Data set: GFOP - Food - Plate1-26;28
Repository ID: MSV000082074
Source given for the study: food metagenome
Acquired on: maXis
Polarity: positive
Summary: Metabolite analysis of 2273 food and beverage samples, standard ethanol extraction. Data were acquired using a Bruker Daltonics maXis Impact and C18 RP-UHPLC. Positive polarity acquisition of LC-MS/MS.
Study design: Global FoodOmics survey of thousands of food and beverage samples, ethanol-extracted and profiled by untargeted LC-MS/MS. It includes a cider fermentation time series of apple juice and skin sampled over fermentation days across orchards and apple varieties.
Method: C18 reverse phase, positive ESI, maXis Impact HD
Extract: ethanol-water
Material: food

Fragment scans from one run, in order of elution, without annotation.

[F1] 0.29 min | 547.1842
m/z: 203.0520; 205.0681; 206.0708; 365.1054; 366.1091; 367.1102
relative abundance: 23; 158; 11; 999; 153; 30

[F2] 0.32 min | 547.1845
m/z: 127.0404; 145.0494; 203.0525; 205.0681; 206.0711; 245.0520; 259.0777; 264.0706; 296.0762; 314.0833; 347.0919; 365.1053; 366.1081; 367.1124
relative abundance: 17; 39; 31; 159; 16; 16; 23; 13; 12; 47; 26; 999; 154; 38

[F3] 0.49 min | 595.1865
m/z: 127.0386; 128.0420; 145.0487; 165.0536; 183.0639; 193.0494; 211.0590; 225.0745; 235.0584; 243.0867; 253.0704; 271.0805; 289.0917; 433.1320
relative abundance: 999; 72; 48; 48; 31; 43; 38; 72; 68; 68; 145; 292; 107; 44

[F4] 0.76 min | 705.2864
m/z: 148.0614; 171.1125; 199.1053; 216.0977; 262.1031; 271.1413; 313.1497; 368.1931; 393.1415; 444.1892; 507.1855; 608.2325; 687.2879; 705.2887
relative abundance: 63; 94; 67; 89; 120; 64; 270; 193; 76; 117; 112; 80; 63; 999

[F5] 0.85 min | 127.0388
m/z: 109.0288; 127.0387
relative abundance: 174; 999

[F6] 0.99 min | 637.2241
m/z: 132.0812; 144.0809; 146.0591; 159.0917; 170.0589; 188.0704; 189.0738; 190.0764; 205.0969; 206.0998; 243.0867; 253.0709; 271.0807
relative abundance: 11; 17; 69; 30; 10; 999; 126; 13; 309; 36; 11; 24; 34

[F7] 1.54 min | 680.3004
m/z: 452.2289; 517.2322; 622.0295; 680.3004
relative abundance: 54; 100; 59; 999

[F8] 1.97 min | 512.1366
m/z: 216.1147; 234.1211; 260.1024; 347.0913; 363.1686; 512.1370
relative abundance: 81; 122; 51; 134; 96; 999

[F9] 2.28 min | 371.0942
m/z: 86.0959; 97.0281; 117.0321; 127.0397; 135.0440; 143.1181; 145.0279; 149.0013; 163.0388; 164.0424; 164.9849; 209.0413; 255.0250; 371.0992
relative abundance: 42; 34; 56; 81; 103; 40; 80; 34; 999; 119; 46; 97; 31; 41

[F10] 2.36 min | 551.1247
m/z: 135.0449; 163.0387; 164.0413; 213.0054; 218.9909; 231.0167; 237.0054; 255.0155; 273.0283; 374.0740; 387.0630; 393.0499; 411.0598; 429.0682
relative abundance: 59; 999; 127; 52; 39; 34; 53; 35; 37; 57; 35; 114; 166; 105

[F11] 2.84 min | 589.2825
m/z: 101.0701; 134.0438; 182.1285; 183.1134; 200.1383; 201.1242; 202.1248; 211.1062; 228.1335; 229.1184; 246.1445; 341.1459; 343.1621; 357.1779
relative abundance: 168; 145; 161; 275; 290; 999; 115; 86; 147; 223; 90; 80; 161; 363

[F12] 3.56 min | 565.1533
m/z: 295.0596; 307.0601; 325.0681; 337.0701; 349.0696; 379.0791; 391.0799; 409.0905; 410.0939; 427.1002; 433.0901; 481.1099; 511.1208; 529.1313
relative abundance: 265; 256; 418; 486; 361; 885; 765; 999; 283; 607; 346; 268; 509; 310

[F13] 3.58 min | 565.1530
m/z: 129.1007; 295.0588; 325.0679; 337.0697; 349.0693; 355.0818; 379.0805; 391.0798; 409.0907; 410.0906; 427.1001; 433.0921; 481.1134; 511.1205
relative abundance: 316; 309; 479; 540; 451; 243; 782; 746; 999; 238; 508; 334; 390; 478

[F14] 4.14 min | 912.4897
m/z: 101.0710; 136.0749; 226.1176; 229.1534; 230.1561; 240.0981; 340.1600; 354.1760; 355.1606; 372.1896; 483.2220; 484.2253; 551.3662; 582.2869
relative abundance: 119; 86; 184; 999; 129; 70; 84; 103; 103; 92; 143; 85; 239; 124

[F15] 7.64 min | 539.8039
m/z: 412.7221; 469.2729; 469.7673; 525.8052; 526.3103; 530.7994; 539.8045
relative abundance: 50; 103; 44; 103; 65; 49; 999

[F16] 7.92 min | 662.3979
m/z: 184.0714; 662.3988
relative abundance: 51; 999

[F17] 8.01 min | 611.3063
m/z: 611.3075
relative abundance: 999

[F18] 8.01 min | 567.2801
m/z: 282.2780; 310.3087; 327.3366; 567.2806
relative abundance: 81; 150; 40; 999

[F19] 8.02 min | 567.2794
m/z: 282.2794; 309.3320; 310.3140; 567.2808
relative abundance: 68; 28; 53; 999

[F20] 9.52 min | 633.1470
m/z: 223.0614; 224.0587; 225.0414; 225.0659; 269.0001; 283.0464; 287.0060; 301.0511; 355.0682; 356.0662; 357.0692; 358.0677; 361.0275; 633.1483
relative abundance: 48; 25; 24; 23; 30; 33; 29; 27; 52; 34; 104; 40; 21; 999

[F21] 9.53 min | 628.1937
m/z: 207.0310; 223.0631; 225.0440; 266.9991; 281.0492; 282.0495; 285.0085; 299.0589; 341.0144; 355.0698; 356.0697; 357.0687; 359.0242; 371.1019
relative abundance: 114; 386; 184; 167; 167; 106; 250; 253; 165; 999; 367; 161; 223; 253

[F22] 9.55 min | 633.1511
m/z: 223.0637; 225.0467; 285.0076; 299.0624; 301.0602; 355.0639; 356.0702; 357.0701; 358.0692; 633.1491
relative abundance: 60; 43; 37; 37; 35; 48; 43; 101; 52; 999

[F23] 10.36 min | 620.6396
m/z: 284.8156; 289.9452; 331.9551; 351.9594; 393.9712; 413.9760; 415.9730; 455.9882; 475.9920; 477.9890; 478.9832; 540.0059; 541.0051; 558.0140
relative abundance: 48; 55; 91; 81; 222; 108; 97; 181; 228; 414; 56; 999; 90; 310

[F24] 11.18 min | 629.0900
m/z: 158.9607; 629.0934
relative abundance: 55; 999

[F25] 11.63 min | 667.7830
m/z: 134.9999; 158.9647; 651.4349; 651.7759; 667.7859
relative abundance: 79; 99; 107; 121; 999

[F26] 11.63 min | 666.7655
m/z: 90.9808; 132.9872; 135.0032; 226.9543; 663.4390; 666.7686
relative abundance: 136; 109; 232; 187; 136; 999

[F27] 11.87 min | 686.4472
m/z: 158.9642; 216.9188; 226.9527; 315.0048; 671.1210; 686.4520
relative abundance: 58; 57; 118; 62; 117; 999

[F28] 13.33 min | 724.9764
m/z: 561.0035; 582.0186; 602.0199; 637.9459; 681.9567; 683.9495; 701.9598; 702.9621; 703.9583; 704.9615; 711.9564; 712.9666; 713.9523; 724.9784
relative abundance: 32; 78; 66; 28; 102; 32; 999; 145; 391; 65; 316; 48; 122; 60

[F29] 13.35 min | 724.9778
m/z: 560.9962; 582.0157; 602.0147; 637.9457; 681.9540; 683.9531; 701.9594; 702.9625; 703.9590; 704.9587; 711.9529; 712.9665; 713.9543; 724.9780
relative abundance: 38; 110; 51; 33; 94; 67; 999; 146; 423; 40; 320; 52; 160; 69
